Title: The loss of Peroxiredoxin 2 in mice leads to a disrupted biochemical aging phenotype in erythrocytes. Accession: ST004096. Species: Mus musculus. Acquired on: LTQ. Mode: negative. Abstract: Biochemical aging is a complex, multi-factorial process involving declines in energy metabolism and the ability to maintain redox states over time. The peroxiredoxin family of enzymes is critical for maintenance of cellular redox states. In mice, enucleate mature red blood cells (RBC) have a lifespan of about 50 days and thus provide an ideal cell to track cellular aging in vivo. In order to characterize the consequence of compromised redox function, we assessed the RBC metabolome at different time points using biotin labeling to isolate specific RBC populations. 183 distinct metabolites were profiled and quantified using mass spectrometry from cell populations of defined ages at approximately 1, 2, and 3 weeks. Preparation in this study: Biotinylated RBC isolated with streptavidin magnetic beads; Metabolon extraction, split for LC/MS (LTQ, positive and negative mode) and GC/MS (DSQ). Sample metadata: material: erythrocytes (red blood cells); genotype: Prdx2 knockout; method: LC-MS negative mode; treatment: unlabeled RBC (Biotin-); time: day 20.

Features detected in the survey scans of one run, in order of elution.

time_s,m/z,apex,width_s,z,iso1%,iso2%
331,566.6,4.9e3,3,-,-,-
331,827.8,4.3e3,5,-,-,-
331,919.3,4.0e3,4,-,-,-
331,617.1,3.4e3,4,-,-,-
331,594.0,3.0e3,3,-,-,-
332,425.3,1.3e4,3,-,-,-
332,459.4,1.3e4,6,-,-,-
332,461.4,1.2e4,2,-,-,-
332,663.6,9.8e3,5,-,-,-
332,868.8,9.4e3,3,-,-,-
332,788.4,8.1e3,3,-,-,-
332,153.1,7.6e3,4,-,-,-
332,177.2,7.5e3,5,-,-,-
332,480.4,6.5e3,6,-,-,-
332,361.4,6.2e3,8,-,-,-
332,100.2,5.4e3,5,-,-,-
332,641.5,5.2e3,5,-,-,-
332,618.5,4.9e3,6,-,-,-
332,745.5,3.7e3,2,-,-,-
332,460.4,1.1e4,2,-,-,-
332,836.7,1.1e4,2,1,46,29
332,609.5,9.3e3,4,-,-,-
332,666.7,9.0e3,2,-,-,-
332,328.4,8.7e3,3,-,-,-
332,877.4,7.4e3,4,1,86,-
332,356.3,6.7e3,4,-,-,-
332,228.4,6.5e3,4,-,-,-
332,689.5,5.7e3,5,-,-,-
332,772.7,4.8e3,6,-,-,-
332,818.6,4.4e3,4,-,-,-
332,900.4,3.5e3,3,-,-,-
332,801.6,2.8e3,4,-,-,-
332,621.7,1.2e4,4,-,-,-
332,144.2,8.4e3,4,-,-,-
332,626.5,8.1e3,3,-,-,-
332,354.7,7.6e3,6,-,-,-
332,383.4,7.0e3,4,-,-,-
332,264.3,5.7e3,3,-,-,-
332,324.3,5.7e3,4,-,-,-
332,864.3,5.3e3,3,-,-,-
332,523.8,5.2e3,3,-,-,-
332,680.0,5.2e3,3,-,-,-
332,800.0,4.6e3,3,-,-,-
332,538.7,4.4e3,3,-,-,-
333,464.4,9.7e3,6,-,-,-
333,477.6,9.3e3,3,-,-,-
333,399.1,8.1e3,4,-,-,-
333,694.3,6.7e3,3,-,-,-
333,498.4,5.8e3,5,-,-,-
333,777.6,5.5e3,3,-,-,-
333,683.1,5.1e3,2,-,-,-
333,453.5,4.2e3,3,-,-,-
333,154.3,4.0e3,6,-,-,-
333,495.3,3.7e3,3,-,-,-
333,700.5,3.3e3,3,-,-,-
333,803.5,1.1e4,2,-,-,-
333,868.3,1.0e4,3,-,-,-
333,394.3,8.6e3,3,-,-,-
333,635.7,6.3e3,2,-,-,-
333,389.1,6.0e3,4,-,-,-
333,605.6,5.5e3,4,-,-,-
333,349.3,4.7e3,3,-,-,-
333,120.2,4.3e3,14,-,-,-
333,737.8,2.4e3,3,-,-,-
333,649.7,1.4e4,7,-,-,-
333,328.9,1.2e4,4,-,-,-
333,407.4,1.1e4,3,-,-,-
333,622.7,7.9e3,9,-,-,-
333,904.7,6.8e3,4,-,-,-
333,677.8,6.5e3,4,-,-,-
333,610.5,5.9e3,1,-,-,-
333,708.3,5.5e3,2,-,-,-
333,681.9,4.8e3,3,-,-,-
333,682.5,3.4e3,5,-,-,-
333,130.1,3.4e3,3,-,-,-
334,392.7,1.3e4,6,-,-,-
334,506.3,1.3e4,4,-,-,-
334,372.3,8.8e3,7,-,-,-
334,788.7,7.2e3,2,-,-,-
334,680.2,7.0e3,4,-,-,-
334,463.4,6.7e3,3,-,-,-
334,607.6,6.2e3,2,-,-,-
334,863.2,5.7e3,4,-,-,-
334,455.0,5.2e3,3,-,-,-
334,627.4,5.1e3,3,-,-,-
334,596.3,4.2e3,5,-,-,-
334,740.5,3.2e3,4,-,-,-
334,216.2,2.5e3,2,-,-,-
334,156.2,2.1e3,5,-,-,-
334,846.1,9.7e3,4,-,-,-
334,773.6,8.0e3,7,-,-,-
334,555.9,7.1e3,4,-,-,-
334,640.4,6.6e3,3,-,-,-
334,763.1,6.2e3,2,-,-,-
334,387.2,5.6e3,5,-,-,-
334,694.8,5.5e3,2,-,-,-
334,709.2,4.1e3,3,-,-,-
334,220.5,3.8e3,3,-,-,-
334,598.5,3.3e3,3,-,-,-
334,800.5,2.3e3,3,-,-,-
